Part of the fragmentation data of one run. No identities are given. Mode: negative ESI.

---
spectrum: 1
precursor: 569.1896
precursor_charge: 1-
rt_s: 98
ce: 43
peaks:
  - mz: 189.071
    intensity: 100
  - mz: 127.037
    intensity: 98
  - mz: 145.047
    intensity: 38
  - mz: 101.057
    intensity: 15
  - mz: 171.061
    intensity: 13
  - mz: 128.039
    intensity: 11
  - mz: 190.075
    intensity: 7
  - mz: 189.009
    intensity: 5
  - mz: 109.024
    intensity: 5
  - mz: 361.137
    intensity: 4

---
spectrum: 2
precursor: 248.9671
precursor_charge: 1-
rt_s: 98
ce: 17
peaks:
  - mz: 248.966
    intensity: 100
  - mz: 185.990
    intensity: 2
  - mz: 147.003
    intensity: 2
  - mz: 185.976
    intensity: 2
  - mz: 151.138
    intensity: 1
  - mz: 232.989
    intensity: 1
  - mz: 182.981
    intensity: 1
  - mz: 202.968
    intensity: 1

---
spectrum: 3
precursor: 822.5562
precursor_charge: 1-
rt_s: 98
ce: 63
peaks:
  - mz: 168.039
    intensity: 100
  - mz: 279.225
    intensity: 62
  - mz: 283.258
    intensity: 49
  - mz: 281.240
    intensity: 42
  - mz: 280.225
    intensity: 17
  - mz: 169.043
    intensity: 13
  - mz: 255.227
    intensity: 12
  - mz: 284.258
    intensity: 11
  - mz: 282.246
    intensity: 10
  - mz: 224.065
    intensity: 7
  - mz: 303.224
    intensity: 5
  - mz: 482.965
    intensity: 4

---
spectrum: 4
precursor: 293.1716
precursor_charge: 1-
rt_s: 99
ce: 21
peaks:
  - mz: 293.168
    intensity: 100
  - mz: 193.155
    intensity: 27
  - mz: 221.148
    intensity: 20
  - mz: 205.995
    intensity: 15
  - mz: 237.104
    intensity: 12
  - mz: 183.005
    intensity: 11
  - mz: 124.024
    intensity: 11
  - mz: 236.087
    intensity: 10
  - mz: 193.120
    intensity: 9
  - mz: 252.170
    intensity: 9
  - mz: 249.175
    intensity: 9
  - mz: 110.032
    intensity: 8
  - mz: 159.037
    intensity: 8
  - mz: 194.133
    intensity: 8
  - mz: 245.971
    intensity: 8
  - mz: 194.160
    intensity: 7
  - mz: 152.982
    intensity: 7
  - mz: 149.094
    intensity: 7
  - mz: 190.999
    intensity: 7
  - mz: 254.970
    intensity: 7
  - mz: 222.151
    intensity: 6
  - mz: 129.050
    intensity: 6
  - mz: 242.983
    intensity: 6
  - mz: 246.994
    intensity: 6
  - mz: 109.025
    intensity: 6
  - mz: 279.133
    intensity: 5
  - mz: 144.985
    intensity: 5
  - mz: 209.996
    intensity: 5

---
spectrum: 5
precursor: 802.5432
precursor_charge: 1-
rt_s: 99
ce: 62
peaks:
  - mz: 279.226
    intensity: 100
  - mz: 255.225
    intensity: 62
  - mz: 281.239
    intensity: 41
  - mz: 168.037
    intensity: 39
  - mz: 280.229
    intensity: 17
  - mz: 256.230
    intensity: 14
  - mz: 303.223
    intensity: 12
  - mz: 305.240
    intensity: 9
  - mz: 282.247
    intensity: 6
  - mz: 228.065
    intensity: 5
  - mz: 304.230
    intensity: 5

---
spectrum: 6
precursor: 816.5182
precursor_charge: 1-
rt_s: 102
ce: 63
peaks:
  - mz: 255.226
    intensity: 100
  - mz: 279.226
    intensity: 89
  - mz: 168.038
    intensity: 89
  - mz: 303.225
    intensity: 40
  - mz: 305.241
    intensity: 39
  - mz: 281.239
    intensity: 23
  - mz: 283.257
    intensity: 14
  - mz: 256.228
    intensity: 13
  - mz: 224.064
    intensity: 10
  - mz: 280.227
    intensity: 7
  - mz: 304.226
    intensity: 7
  - mz: 259.231
    intensity: 7
  - mz: 306.239
    intensity: 5

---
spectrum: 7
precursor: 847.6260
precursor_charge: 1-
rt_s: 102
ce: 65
peaks:
  - mz: 168.038
    intensity: 100
  - mz: 169.042
    intensity: 5
  - mz: 283.258
    intensity: 4

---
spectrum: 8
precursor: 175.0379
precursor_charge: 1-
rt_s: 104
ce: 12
peaks:
  - mz: 175.038
    intensity: 100
  - mz: 119.010
    intensity: 23
  - mz: 101.005
    intensity: 16
  - mz: 134.972
    intensity: 10
  - mz: 133.013
    intensity: 9
  - mz: 143.013
    intensity: 8
  - mz: 132.993
    intensity: 6
  - mz: 117.030
    intensity: 6
  - mz: 103.018
    intensity: 5
  - mz: 129.016
    intensity: 5
  - mz: 147.001
    intensity: 5
  - mz: 102.983
    intensity: 3
  - mz: 121.005
    intensity: 3
  - mz: 116.990
    intensity: 3
  - mz: 146.002
    intensity: 2
  - mz: 120.982
    intensity: 2

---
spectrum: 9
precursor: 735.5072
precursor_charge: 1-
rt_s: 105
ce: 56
peaks:
  - mz: 168.038
    intensity: 100

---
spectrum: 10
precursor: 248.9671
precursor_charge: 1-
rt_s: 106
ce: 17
peaks:
  - mz: 248.967
    intensity: 100
  - mz: 123.036
    intensity: 1
  - mz: 177.031
    intensity: 1
  - mz: 208.988
    intensity: 1

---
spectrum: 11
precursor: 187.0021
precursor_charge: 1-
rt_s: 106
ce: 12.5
peaks:
  - mz: 107.047
    intensity: 100
  - mz: 187.002
    intensity: 14
  - mz: 108.049
    intensity: 13

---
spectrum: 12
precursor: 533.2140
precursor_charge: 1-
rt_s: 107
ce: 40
peaks:
  - mz: 189.072
    intensity: 100
  - mz: 127.037
    intensity: 93
  - mz: 145.048
    intensity: 62
  - mz: 101.056
    intensity: 29
  - mz: 128.036
    intensity: 26
  - mz: 109.026
    intensity: 15
  - mz: 516.974
    intensity: 9
  - mz: 193.069
    intensity: 9
  - mz: 489.459
    intensity: 7
  - mz: 101.037
    intensity: 7
  - mz: 317.104
    intensity: 7
  - mz: 102.051
    intensity: 7
  - mz: 238.999
    intensity: 6
  - mz: 297.221
    intensity: 6
  - mz: 345.998
    intensity: 6
  - mz: 202.938
    intensity: 5
  - mz: 195.999
    intensity: 5
  - mz: 296.036
    intensity: 5
  - mz: 229.999
    intensity: 5
  - mz: 515.400
    intensity: 5
  - mz: 236.095
    intensity: 5
  - mz: 360.309
    intensity: 5
  - mz: 256.078
    intensity: 5
  - mz: 171.061
    intensity: 4
  - mz: 422.319
    intensity: 4
  - mz: 325.162
    intensity: 4
  - mz: 409.960
    intensity: 4

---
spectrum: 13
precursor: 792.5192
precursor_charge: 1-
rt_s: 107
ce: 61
peaks:
  - mz: 279.226
    intensity: 100
  - mz: 255.225
    intensity: 66
  - mz: 281.241
    intensity: 43
  - mz: 168.038
    intensity: 35
  - mz: 280.230
    intensity: 21
  - mz: 256.230
    intensity: 8
  - mz: 224.064
    intensity: 8
  - mz: 282.245
    intensity: 6

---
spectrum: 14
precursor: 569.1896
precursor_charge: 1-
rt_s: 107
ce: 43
peaks:
  - mz: 127.035
    intensity: 100
  - mz: 189.071
    intensity: 61
  - mz: 145.045
    intensity: 30
  - mz: 101.058
    intensity: 11
  - mz: 190.049
    intensity: 7
  - mz: 171.055
    intensity: 6
  - mz: 390.934
    intensity: 5
  - mz: 429.045
    intensity: 5
  - mz: 190.075
    intensity: 5
  - mz: 224.149
    intensity: 5
  - mz: 362.128
    intensity: 4
  - mz: 443.002
    intensity: 4
  - mz: 442.907
    intensity: 4
  - mz: 147.050
    intensity: 4
  - mz: 431.015
    intensity: 4

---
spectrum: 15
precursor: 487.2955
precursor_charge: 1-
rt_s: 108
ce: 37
peaks:
  - mz: 119.011
    intensity: 100
  - mz: 283.098
    intensity: 69
  - mz: 284.103
    intensity: 61
  - mz: 115.044
    intensity: 48
  - mz: 400.972
    intensity: 47
  - mz: 210.942
    intensity: 46
  - mz: 326.982
    intensity: 33
  - mz: 189.071
    intensity: 30
  - mz: 207.802
    intensity: 29
  - mz: 239.989
    intensity: 29
  - mz: 207.984
    intensity: 28
  - mz: 130.094
    intensity: 28
  - mz: 216.983
    intensity: 27
  - mz: 266.016
    intensity: 27
  - mz: 188.009
    intensity: 27
  - mz: 107.000
    intensity: 26
  - mz: 315.168
    intensity: 24
  - mz: 459.340
    intensity: 23
  - mz: 357.109
    intensity: 23
  - mz: 322.955
    intensity: 23
  - mz: 319.989
    intensity: 22
  - mz: 112.977
    intensity: 22
  - mz: 346.961
    intensity: 22
  - mz: 361.975
    intensity: 21
  - mz: 162.024
    intensity: 21
  - mz: 352.069
    intensity: 20
  - mz: 360.969
    intensity: 20
  - mz: 266.985
    intensity: 20

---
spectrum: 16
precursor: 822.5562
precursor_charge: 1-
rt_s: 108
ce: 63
peaks:
  - mz: 168.038
    intensity: 100
  - mz: 279.225
    intensity: 40
  - mz: 281.240
    intensity: 35
  - mz: 283.255
    intensity: 30
  - mz: 280.229
    intensity: 13
  - mz: 169.042
    intensity: 11
  - mz: 284.258
    intensity: 8
  - mz: 282.245
    intensity: 8
  - mz: 303.226
    intensity: 6
  - mz: 255.226
    intensity: 5

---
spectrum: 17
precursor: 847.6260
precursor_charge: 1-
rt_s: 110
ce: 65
peaks:
  - mz: 168.039
    intensity: 100
  - mz: 169.042
    intensity: 6

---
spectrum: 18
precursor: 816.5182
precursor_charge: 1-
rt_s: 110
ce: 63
peaks:
  - mz: 255.226
    intensity: 100
  - mz: 168.038
    intensity: 85
  - mz: 279.226
    intensity: 67
  - mz: 303.224
    intensity: 50
  - mz: 305.240
    intensity: 29
  - mz: 283.258
    intensity: 22
  - mz: 281.240
    intensity: 14
  - mz: 256.229
    intensity: 13
  - mz: 224.062
    intensity: 9
  - mz: 304.224
    intensity: 6
  - mz: 769.602
    intensity: 5
  - mz: 280.229
    intensity: 5
  - mz: 259.237
    intensity: 4
  - mz: 306.247
    intensity: 4
  - mz: 152.989
    intensity: 4
  - mz: 169.043
    intensity: 4

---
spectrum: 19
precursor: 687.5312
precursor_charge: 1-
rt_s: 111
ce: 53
peaks:
  - mz: 168.038
    intensity: 100

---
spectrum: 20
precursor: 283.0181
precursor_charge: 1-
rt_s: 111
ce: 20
peaks:
  - mz: 239.028
    intensity: 100
  - mz: 211.034
    intensity: 30
  - mz: 195.037
    intensity: 18
  - mz: 240.030
    intensity: 12
  - mz: 163.016
    intensity: 12
  - mz: 265.007
    intensity: 5
  - mz: 212.035
    intensity: 5
  - mz: 241.035
    intensity: 5
  - mz: 167.047
    intensity: 5
  - mz: 196.044
    intensity: 4

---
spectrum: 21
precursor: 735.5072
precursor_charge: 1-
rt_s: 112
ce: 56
peaks:
  - mz: 168.039
    intensity: 100

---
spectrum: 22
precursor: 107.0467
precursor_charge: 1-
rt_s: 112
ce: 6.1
peaks:
  - mz: 107.043
    intensity: 100
  - mz: 107.125
    intensity: 10
  - mz: 106.323
    intensity: 5

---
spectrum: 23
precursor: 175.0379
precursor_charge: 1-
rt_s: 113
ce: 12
peaks:
  - mz: 175.037
    intensity: 100
  - mz: 119.015
    intensity: 29
  - mz: 132.993
    intensity: 12
  - mz: 102.983
    intensity: 9
  - mz: 148.012
    intensity: 8
  - mz: 101.006
    intensity: 7
  - mz: 142.997
    intensity: 6
  - mz: 133.029
    intensity: 5
  - mz: 103.906
    intensity: 4
  - mz: 100.985
    intensity: 4
  - mz: 134.015
    intensity: 4
  - mz: 141.987
    intensity: 3
  - mz: 103.018
    intensity: 3
  - mz: 137.015
    intensity: 2
  - mz: 114.984
    intensity: 2

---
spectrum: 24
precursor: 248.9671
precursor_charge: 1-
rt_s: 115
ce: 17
peaks:
  - mz: 248.966
    intensity: 100
  - mz: 202.977
    intensity: 1
  - mz: 147.994
    intensity: 1
  - mz: 209.986
    intensity: 1
  - mz: 155.044
    intensity: 1

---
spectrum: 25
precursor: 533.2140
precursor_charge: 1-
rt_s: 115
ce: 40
peaks:
  - mz: 127.036
    intensity: 100
  - mz: 189.072
    intensity: 67
  - mz: 145.046
    intensity: 45
  - mz: 128.032
    intensity: 17
  - mz: 101.055
    intensity: 14
  - mz: 171.064
    intensity: 10
  - mz: 190.075
    intensity: 9
  - mz: 152.994
    intensity: 8
  - mz: 109.025
    intensity: 7
  - mz: 318.099
    intensity: 7
  - mz: 328.978
    intensity: 6
  - mz: 146.048
    intensity: 6
  - mz: 477.383
    intensity: 5
  - mz: 492.940
    intensity: 5
  - mz: 212.014
    intensity: 5
  - mz: 300.966
    intensity: 5
  - mz: 363.979
    intensity: 5
  - mz: 379.988
    intensity: 5
  - mz: 166.859
    intensity: 5
  - mz: 286.031
    intensity: 5
  - mz: 176.138
    intensity: 4
  - mz: 433.971
    intensity: 4
  - mz: 136.981
    intensity: 4
  - mz: 419.954
    intensity: 4

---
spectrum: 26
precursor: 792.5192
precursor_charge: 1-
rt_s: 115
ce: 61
peaks:
  - mz: 279.226
    intensity: 100
  - mz: 255.226
    intensity: 67
  - mz: 168.037
    intensity: 54
  - mz: 281.240
    intensity: 38
  - mz: 280.229
    intensity: 20
  - mz: 256.231
    intensity: 11
  - mz: 282.244
    intensity: 6
  - mz: 224.065
    intensity: 4
  - mz: 283.259
    intensity: 4

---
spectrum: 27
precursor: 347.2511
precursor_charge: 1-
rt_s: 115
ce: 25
peaks:
  - mz: 119.012
    intensity: 100
  - mz: 276.142
    intensity: 91
  - mz: 285.242
    intensity: 83
  - mz: 285.219
    intensity: 78
  - mz: 108.901
    intensity: 76
  - mz: 161.002
    intensity: 53
  - mz: 110.999
    intensity: 52
  - mz: 170.982
    intensity: 51
  - mz: 307.025
    intensity: 49
  - mz: 327.957
    intensity: 46
  - mz: 230.992
    intensity: 43
  - mz: 323.023
    intensity: 43
  - mz: 178.968
    intensity: 39
  - mz: 186.988
    intensity: 39
  - mz: 203.027
    intensity: 37
  - mz: 269.145
    intensity: 35
  - mz: 194.981
    intensity: 35
  - mz: 128.988
    intensity: 32
  - mz: 147.077
    intensity: 30
  - mz: 257.937
    intensity: 28
  - mz: 266.977
    intensity: 28
  - mz: 133.001
    intensity: 26
  - mz: 215.006
    intensity: 26
  - mz: 249.941
    intensity: 24
  - mz: 303.187
    intensity: 22
  - mz: 303.018
    intensity: 20
  - mz: 168.993
    intensity: 20
  - mz: 231.988
    intensity: 16

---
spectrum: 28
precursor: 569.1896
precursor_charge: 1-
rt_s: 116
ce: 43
peaks:
  - mz: 189.070
    intensity: 100
  - mz: 127.034
    intensity: 66
  - mz: 145.046
    intensity: 47
  - mz: 101.056
    intensity: 18
  - mz: 190.073
    intensity: 16
  - mz: 361.142
    intensity: 10
  - mz: 128.027
    intensity: 6
  - mz: 178.091
    intensity: 6
  - mz: 411.000
    intensity: 6
  - mz: 255.115
    intensity: 5
  - mz: 318.125
    intensity: 5
  - mz: 284.978
    intensity: 4

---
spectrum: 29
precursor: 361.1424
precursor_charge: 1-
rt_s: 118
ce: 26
peaks:
  - mz: 189.071
    intensity: 100
  - mz: 127.036
    intensity: 90
  - mz: 145.046
    intensity: 75
  - mz: 101.056
    intensity: 33
  - mz: 302.974
    intensity: 18
  - mz: 109.023
    intensity: 16
  - mz: 125.093
    intensity: 14
  - mz: 118.987
    intensity: 13
  - mz: 190.077
    intensity: 13
  - mz: 228.981
    intensity: 12
  - mz: 111.038
    intensity: 12
  - mz: 202.045
    intensity: 11
  - mz: 146.052
    intensity: 9
  - mz: 265.008
    intensity: 8
  - mz: 255.233
    intensity: 8
  - mz: 217.017
    intensity: 7
  - mz: 340.984
    intensity: 6
  - mz: 278.170
    intensity: 6
  - mz: 146.035
    intensity: 6
  - mz: 128.039
    intensity: 5
  - mz: 161.057
    intensity: 5
  - mz: 230.977
    intensity: 4

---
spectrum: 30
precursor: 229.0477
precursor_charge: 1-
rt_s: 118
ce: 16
peaks:
  - mz: 149.093
    intensity: 100
  - mz: 150.095
    intensity: 15
  - mz: 229.048
    intensity: 15
  - mz: 151.073
    intensity: 6
  - mz: 150.048
    intensity: 5

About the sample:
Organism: Homo sapiens
Acquired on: Agilent 6550 QTOF
Material: follicular fluid
Method: HILIC negative mode
Sample: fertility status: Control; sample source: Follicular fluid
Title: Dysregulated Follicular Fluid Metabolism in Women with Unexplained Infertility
